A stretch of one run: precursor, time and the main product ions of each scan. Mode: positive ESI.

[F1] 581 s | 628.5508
mz,intensity
109.1014,19
111.1171,4
123.1168,14
137.1326,11
151.1485,3
211.2051,10
239.2364,16
309.2778,14
316.2818,2
327.2531,14
355.2836,100
383.3154,27
420.8989,2
523.4692,11
551.5037,13

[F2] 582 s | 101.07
mz,intensity
101.0348,75
101.0712,100
101.0792,21
101.1077,31

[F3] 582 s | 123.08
mz,intensity
123.0666,13
123.0793,100
123.0917,53
123.1168,4

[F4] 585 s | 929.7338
mz,intensity
109.0673,1
337.2344,20
528.1144,1
615.4977,16
631.4901,26
633.5020,2
673.5013,29
929.7388,100

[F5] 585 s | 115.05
mz,intensity
115.0504,61
115.0756,20
115.0869,29
115.0950,100
115.1233,25

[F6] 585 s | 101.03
mz,intensity
101.0348,65
101.0713,100
101.0792,19
101.1076,28

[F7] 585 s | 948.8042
mz,intensity
197.0116,14
198.9911,8
213.0061,31
214.9854,29
229.0011,100
230.9805,6
232.9965,12
240.9829,16
247.0118,23
248.9915,6
254.9622,22
254.9982,15
256.9784,9
267.0891,15
268.9783,13
270.9932,8
274.9889,6
281.1045,19
283.0837,12
297.0999,12
299.0799,7
325.0769,23
327.0941,4
339.0929,12
341.0692,4
341.1088,4
409.1711,6
435.2764,13
447.3462,6
449.2917,6
451.2714,6
493.2646,10
507.2800,6
577.3589,8
601.4849,58
769.6731,65

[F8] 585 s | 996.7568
mz,intensity
105.0733,9
129.1088,8
133.1043,17
147.1197,64
197.0119,20
209.0480,43
213.0061,25
214.9855,19
229.0014,100
232.9960,9
240.9832,23
247.0119,20
254.9622,37
254.9978,35
256.9783,17
267.0894,26
268.9780,23
270.9933,18
281.1050,42
283.0844,18
293.1422,35
297.1001,27
299.0787,9
325.0773,70
327.0926,8
339.0582,10
339.0923,37
341.0705,9
341.1092,16
379.2510,22
409.1708,42
411.1877,17
433.2971,74
435.2781,8
493.2645,20
601.4855,93

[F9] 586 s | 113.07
mz,intensity
113.0599,12
113.0711,77
113.0838,12
113.0904,80
113.1074,100

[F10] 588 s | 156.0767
mz,intensity
110.0716,100
114.0664,11
138.1021,2
139.0737,22
156.0795,11

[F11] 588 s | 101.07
mz,intensity
101.0349,74
101.0714,100
101.0792,18
101.1077,26

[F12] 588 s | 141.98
mz,intensity
100.0509,100
100.0872,19
100.9572,10
101.0713,5
111.0919,4
112.0873,2
113.9639,15
118.9675,60
124.0870,2
125.1076,10

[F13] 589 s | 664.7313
mz,intensity
240.2682,2
254.2837,53
268.3003,2
282.3149,61
296.3305,3
464.5175,8
492.5490,50
494.5648,23
510.5598,100
520.5775,2

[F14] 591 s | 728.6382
mz,intensity
107.0857,5
109.1015,33
111.1173,8
123.1165,15
125.0961,44
125.1328,2
137.1324,9
143.1065,9
151.1489,3
199.1326,15
211.2054,9
232.2753,2
239.2366,39
257.2488,3
285.2425,10
313.2733,100
341.3053,11
342.1365,3
387.4111,3
415.9204,2
420.7085,3
427.3403,13
437.3600,4
455.3721,71
456.2002,2
483.4089,3
551.5038,29
588.5485,2
693.5999,20
705.5757,3

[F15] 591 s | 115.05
mz,intensity
105.9384,6
115.0502,100

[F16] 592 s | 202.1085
mz,intensity
114.9563,15
120.0555,12
128.9504,7
130.0336,3
134.0712,7
161.0821,100
162.0897,15
175.0975,16
178.9597,7
179.0929,25
202.1086,58

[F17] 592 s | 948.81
mz,intensity
109.1014,3
197.0112,15
198.9908,7
213.0062,32
214.9858,31
229.0013,100
230.9806,6
232.9955,14
240.9835,13
247.0115,22
248.9916,5
254.9624,22
254.9983,17
256.9789,10
267.0897,16
268.9777,12
270.9941,11
272.9735,5
274.9881,5
281.1054,22
283.0849,16
297.0997,12
299.0779,9
325.0773,19
327.0916,5
339.0927,12
341.0719,4
409.1711,5
435.2790,14
449.2916,6
493.2645,12
507.2772,6
577.3589,7
579.3736,5
601.4852,67
769.6727,69

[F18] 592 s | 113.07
mz,intensity
113.0712,86
113.0839,16
113.0904,85
113.1075,100

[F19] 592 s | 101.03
mz,intensity
101.0349,56
101.0713,100
101.0793,16
101.1076,27

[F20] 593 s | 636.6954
mz,intensity
254.2839,25
258.2790,4
268.2998,15
282.3152,24
296.3312,4
310.3457,9
464.5168,15
466.5317,5
482.5288,100
492.5481,4
506.5652,8
508.5802,4
510.5635,7
512.5645,3
520.5812,8
538.5936,6
548.6117,4

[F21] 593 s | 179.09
mz,intensity
110.0715,3
120.0558,3
121.0761,3
136.0871,4
137.0820,100
138.1021,5
155.9745,3
161.0820,3
162.1027,5
179.0927,23

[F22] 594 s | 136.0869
mz,intensity
108.0559,1
109.0109,2
109.0762,29
119.0604,6
121.0645,1
136.0868,100

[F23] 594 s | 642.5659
mz,intensity
109.1014,37
111.1172,11
123.1170,22
137.1324,14
165.1443,3
165.1624,3
197.1909,3
207.2095,4
225.2209,28
229.0012,5
239.2363,18
337.0819,4
341.2701,3
355.2822,21
369.2994,100
383.3149,95
397.3300,14
447.3507,4
537.4864,56
582.0970,4

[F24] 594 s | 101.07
mz,intensity
101.0348,66
101.0610,13
101.0713,100
101.0792,15
101.1076,27

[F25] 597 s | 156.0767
mz,intensity
110.0715,100
114.0663,15
115.1064,2
139.0738,25
156.0794,10

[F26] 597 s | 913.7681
mz,intensity
174.8763,2
179.9413,3
240.9827,66
241.0050,4
254.9624,100
254.9986,69
256.9783,41
257.0142,5
258.9940,16
268.9773,40
270.9930,30
272.9730,18
273.0072,4
274.9877,26
289.0048,4
325.0766,52
327.0936,12
339.0585,7
339.0941,19
341.0699,6
355.0870,3
409.1712,4
447.3456,3
493.2654,18
495.2810,4
526.2659,3
577.3581,4
682.1680,3
688.2897,3
797.8386,3
891.1943,3

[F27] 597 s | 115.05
mz,intensity
115.0503,76
115.0755,29
115.0870,27
115.0950,100
115.1232,28

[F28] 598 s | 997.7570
mz,intensity
105.0732,11
133.1044,11
147.1198,49
198.9901,9
209.0475,36
213.0061,24
214.9852,12
229.0012,100
230.0011,12
240.9836,9
247.0117,23
254.9635,20
254.9990,25
267.0893,9
281.1050,33
283.0841,11
293.1396,18
294.1433,25
297.0997,12
298.1014,9
299.0795,9
325.0763,42
326.0782,30
339.0568,8
339.0941,41
340.0935,9
341.1083,7
379.2509,13
409.1697,22
410.1715,9
411.1868,8
433.2983,51
434.2997,38
601.4854,35
602.4850,61
997.7439,9

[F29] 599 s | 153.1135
mz,intensity
101.0118,4
109.0762,2
110.0714,11
111.0798,6
111.0918,19
112.0355,4
112.0871,100
117.9597,6
126.1028,2
135.1169,2
135.9700,2
136.0868,26
153.1132,49

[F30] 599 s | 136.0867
mz,intensity
107.0606,2
109.0109,1
109.0763,29
119.0603,8
121.0879,1
136.0868,100

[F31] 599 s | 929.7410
mz,intensity
102.8885,4
319.2229,10
321.2393,21
358.1678,5
447.3467,6
449.2848,9
461.3579,8
472.3104,5
489.3478,9
491.2982,7
501.3527,10
515.3751,7
557.3773,17
561.3749,8
575.3957,7
587.5565,6
613.4828,10
615.4934,54
631.4774,11
645.4665,7
673.4949,32
687.5116,34
701.5272,8
799.6032,100
813.6233,70
911.7234,19
914.0651,5
929.7377,88

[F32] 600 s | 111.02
mz,intensity
110.0715,4
111.0443,1
111.0568,1
111.0678,2
111.0919,100

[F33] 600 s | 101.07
mz,intensity
101.0349,65
101.0713,100
101.0793,19
101.1077,28

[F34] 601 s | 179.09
mz,intensity
110.0715,3
120.0556,4
136.0868,2
137.0820,100
138.1024,5
161.0821,2
162.1018,5
179.0926,21

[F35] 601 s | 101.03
mz,intensity
101.0348,71
101.0713,100
101.0791,13
101.1077,33

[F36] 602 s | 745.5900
mz,intensity
109.1014,22
171.8728,4
195.0990,43
240.9835,26
254.9627,29
254.9974,32
256.9772,19
268.2725,4
268.9789,7
270.9930,9
274.9892,7
325.0751,34
327.0927,7
339.0931,9
341.0705,5
376.3291,5
386.8447,4
461.3212,8
467.3727,23
489.3547,74
517.3833,5
551.5040,25
573.4802,15
745.5950,100

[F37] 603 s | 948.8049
mz,intensity
109.1015,5
197.0115,18
198.9908,5
213.0063,29
214.9855,28
229.0011,100
230.9804,7
232.9965,13
240.9827,16
247.0121,24
248.9911,8
254.9622,19
254.9991,20
256.9776,8
267.0900,18
268.9773,11
270.9933,9
274.9899,5
279.2301,5
281.1057,18
283.0841,12
297.0991,10
299.0809,9
325.0773,19
339.0922,11
409.1727,5
435.2757,13
447.3450,5
449.2916,8
451.2725,3
493.2611,10
495.2794,3
577.3597,6
601.4849,63
617.5110,3
769.6730,69

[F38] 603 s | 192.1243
mz,intensity
109.0761,20
110.0717,36
111.0793,16
112.0870,18
119.0497,4
124.0871,13
133.0753,4
134.0711,19
136.0869,4
148.0875,4
149.0822,6
150.0768,5
150.1026,17
151.0979,47
152.1054,16
175.0977,26
192.1239,100

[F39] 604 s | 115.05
mz,intensity
115.0500,42
115.0872,19
115.0948,100
115.1232,11

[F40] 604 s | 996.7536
mz,intensity
105.0735,7
133.1039,7
147.1197,48
197.0116,18
198.9907,6
209.0483,35
213.0063,26
214.9857,29
229.0012,100
240.9831,19
247.0124,24
254.9630,24
254.9978,20
256.9782,9
267.0895,34
268.9785,27
270.9948,16
272.9733,6
281.1044,35
283.0842,24
293.1416,41
297.1008,18
325.0770,71
327.0927,9
339.0556,8
339.0929,30
341.0724,22
341.1093,8
379.2513,24
409.1704,31
411.1842,18
433.2971,59
493.2635,9
507.2757,6
577.3569,8
601.4866,83

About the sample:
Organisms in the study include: Homo sapiens, Felis catus
Acquired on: qExactive
Preparation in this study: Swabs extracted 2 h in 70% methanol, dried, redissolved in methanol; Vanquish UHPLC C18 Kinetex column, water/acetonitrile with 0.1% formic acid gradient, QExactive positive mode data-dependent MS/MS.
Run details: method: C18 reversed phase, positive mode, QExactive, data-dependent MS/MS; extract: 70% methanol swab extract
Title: Fermentation Festival Samples GNPS
